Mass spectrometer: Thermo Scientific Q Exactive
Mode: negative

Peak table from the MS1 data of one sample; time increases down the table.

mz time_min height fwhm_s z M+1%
158.061 3.22 8.6e4 14 - -
179.903 3.22 7.2e4 16 - -
105.954 3.22 7.0e4 12 - -
110.025 3.22 6.3e4 40 - -
340.033 3.22 4.6e4 9 - -
125.899 3.23 3.9e5 58 - -
220.032 3.23 2.5e5 8 - -
165.020 3.23 1.1e5 59 - -
277.067 3.23 7.2e4 15 - -
174.986 3.23 5.9e4 102 - -
127.015 3.23 5.8e4 64 - -
117.056 3.24 1.8e5 53 - -
126.056 3.24 1.0e5 59 - -
135.051 3.24 1.0e5 26 - -
144.045 3.24 9.8e4 24 - -
76.012 3.24 7.0e4 34 - -
143.021 3.25 1.1e5 52 - -
618.176 3.25 8.5e4 11 - -
267.073 3.25 7.4e4 28 - -
92.011 3.25 5.7e4 15 - -
94.972 3.26 2.3e5 64 - -
121.039 3.26 2.2e5 126 - -
110.036 3.26 6.3e4 60 - -
141.030 3.26 5.1e4 49 - -
667.176 3.26 5.0e4 6 - -
212.887 3.26 4.9e4 10 - -
187.861 3.27 3.7e5 46 - -
246.075 3.27 1.4e5 15 - -
122.025 3.27 1.0e5 27 - -
162.056 3.27 6.1e4 25 - -
222.030 3.27 6.0e4 17 - -
255.822 3.27 6.0e4 14 - -
147.066 3.27 5.8e4 37 - -
130.051 3.28 4.6e5 14 - -
183.037 3.28 9.4e4 29 - -
110.976 3.28 7.7e4 11 - -
153.922 3.28 4.5e4 25 - -
179.038 3.29 4.0e5 5 - -
189.858 3.30 2.4e5 46 1 16
100.004 3.30 1.6e5 182 - -
191.056 3.30 4.7e4 62 - -
119.077 3.31 1.7e5 6 - -
166.016 3.31 1.2e5 54 - -
80.965 3.31 8.0e4 9 - -
261.041 3.31 7.6e4 16 - -
159.879 3.31 7.2e4 45 - -
106.025 3.31 6.9e4 9 - -
257.819 3.31 6.6e4 13 - -
165.056 3.31 6.1e4 44 - -
147.024 3.31 5.0e4 8 - -
114.020 3.32 1.1e5 180 - -
177.905 3.32 1.0e5 20 - -
314.946 3.32 7.5e4 51 - -
285.085 3.32 5.6e4 20 - -
204.924 3.34 9.0e4 36 - -
181.091 3.34 4.9e4 31 - -
94.030 3.35 8.7e4 176 - -
103.005 3.35 5.5e4 5 - -
155.010 3.37 4.6e5 9 1 6
127.001 3.37 1.2e5 27 - -
239.987 3.37 7.5e4 9 - -
155.874 3.37 5.2e4 45 - -
118.051 3.37 5.2e4 154 - -
89.052 3.38 1.6e5 4 - -
103.074 3.38 9.0e4 4 - -
202.026 3.38 6.3e4 48 - -
165.069 3.38 5.5e4 5 - -
176.002 3.39 1.1e5 9 - -
140.963 3.39 9.5e4 20 - -
105.954 3.39 7.2e4 17 - -
85.974 3.39 5.4e4 20 - -
88.997 3.40 1.9e5 5 - -
118.993 3.40 1.8e5 6 - -
130.039 3.40 1.6e5 3 - -
106.041 3.41 2.5e5 3 - -
125.001 3.41 5.2e4 14 - -
187.109 3.41 4.8e4 11 - -
130.135 3.42 2.1e5 3 - -
219.077 3.42 1.7e5 12 - -
218.006 3.42 5.6e4 52 - -
171.027 3.42 5.6e4 10 - -
185.043 3.42 5.5e4 11 - -
147.023 3.42 5.4e4 25 - -
139.017 3.42 5.1e4 12 - -
201.057 3.42 9.6e4 9 - -
203.023 3.42 6.7e4 56 - -
165.030 3.42 5.4e4 12 - -
99.926 3.44 8.2e4 48 - -
121.041 3.44 5.8e4 11 - -
74.962 3.44 5.8e4 36 - -
115.015 3.44 5.4e4 169 - -
130.135 3.45 2.1e5 2 - -
187.042 3.45 7.3e4 10 - -
225.911 3.45 6.0e4 33 - -
289.902 3.45 4.6e4 33 - -
141.056 3.45 4.5e4 170 - -
210.950 3.46 3.0e5 33 1 15
234.976 3.46 2.1e5 52 - -
236.971 3.46 9.4e4 49 - -
130.040 3.46 2.7e5 4 - -
88.998 3.46 2.1e5 4 - -
140.963 3.46 9.8e4 6 - -
164.004 3.46 4.5e4 7 - -
103.006 3.47 1.1e5 5 - -
180.926 3.47 6.4e4 17 - -
211.946 3.48 3.5e5 20 - -
185.118 3.48 7.5e4 154 - -
89.051 3.49 1.6e5 6 - -
88.997 3.49 1.4e5 9 - -
177.092 3.49 4.6e4 60 - -
99.009 3.50 2.4e5 41 - -
223.020 3.50 1.1e5 42 - -
141.071 3.50 9.4e4 33 - -
123.989 3.51 3.7e5 41 - -
119.076 3.51 1.8e5 6 - -
225.926 3.51 1.2e5 39 - -
106.024 3.51 7.9e4 30 - -
118.994 3.51 7.2e4 4 - -
130.135 3.52 4.0e5 6 1 7
95.025 3.52 1.9e5 177 - -
156.965 3.52 5.1e4 36 - -
122.025 3.53 1.0e5 46 - -
135.045 3.54 1.8e5 132 - -
105.019 3.54 7.6e4 6 - -
249.149 3.54 4.6e4 33 - -
174.017 3.55 7.5e4 8 - -
315.254 3.55 6.7e4 88 - -
252.036 3.55 5.8e4 11 - -
118.993 3.56 1.8e5 5 - -
105.954 3.56 7.8e4 12 - -
215.051 3.56 6.2e4 27 - -
96.962 3.57 9.6e4 6 - -
146.908 3.57 7.8e4 9 - -
85.974 3.57 6.4e4 12 - -
143.916 3.58 7.0e4 48 - -
132.982 3.58 5.4e4 31 - -
179.038 3.59 4.5e5 20 - -
105.019 3.60 7.8e4 14 - -
89.051 3.61 6.6e4 16 - -
119.077 3.62 1.8e5 10 - -
148.952 3.62 1.0e5 140 - -
141.071 3.62 9.1e4 21 - -
106.024 3.62 7.6e4 9 - -
118.993 3.64 1.8e5 6 - -
281.248 3.64 9.4e4 39 - -
240.085 3.64 4.7e4 12 - -
158.939 3.65 1.5e5 26 - -
185.082 3.65 1.1e5 165 - -
280.948 3.65 4.8e4 12 - -
146.082 3.66 2.7e5 11 - -
276.062 3.66 1.4e5 11 - -
307.112 3.66 1.3e5 14 - -
174.992 3.66 8.1e4 46 - -
155.071 3.66 7.6e4 61 - -
119.008 3.66 6.9e4 134 - -
282.096 3.66 5.5e4 11 - -
180.926 3.66 5.5e4 14 - -
361.040 3.66 4.9e4 10 - -
117.046 3.66 4.7e4 44 - -
300.106 3.67 1.3e5 11 - -
322.077 3.68 3.0e5 12 1 10
303.081 3.68 2.5e5 11 - -
437.214 3.68 1.7e5 8 1 23
385.073 3.68 1.4e5 13 - -
118.041 3.68 1.2e5 50 - -
244.099 3.68 1.0e5 12 - -
364.124 3.68 1.0e5 10 - -
321.080 3.68 7.3e4 12 - -
427.119 3.68 5.2e4 12 - -
96.962 3.69 7.1e4 4 - -
278.059 3.69 4.8e4 11 - -
162.940 3.70 4.5e4 38 - -
149.944 3.71 4.9e4 42 - -
219.100 3.71 4.9e4 11 - -
151.040 3.72 1.7e5 178 - -
88.040 3.72 1.5e5 35 - -
243.899 3.72 7.9e4 15 - -
188.046 3.72 6.5e4 23 - -
307.095 3.72 5.6e4 9 - -
127.040 3.73 8.4e4 175 - -
118.994 3.74 1.4e5 8 - -
181.009 3.74 1.3e5 31 - -
224.165 3.74 8.7e4 24 - -
105.955 3.74 7.1e4 11 - -
140.964 3.74 7.0e4 13 - -
218.001 3.74 6.9e4 10 - -
299.201 3.74 6.3e4 25 - -
149.061 3.74 5.6e4 138 - -
203.104 3.74 5.4e4 9 - -
143.865 3.74 4.6e4 45 - -
171.103 3.75 1.9e5 177 - -
146.025 3.75 9.0e4 135 - -
306.049 3.75 6.3e4 30 - -
204.970 3.75 5.6e4 29 - -
82.041 3.75 5.0e4 50 - -
190.108 3.76 1.6e5 38 - -
242.078 3.76 1.3e5 22 - -
170.080 3.76 5.8e4 22 - -
294.179 3.76 5.3e4 20 - -
215.015 3.76 4.9e4 48 - -
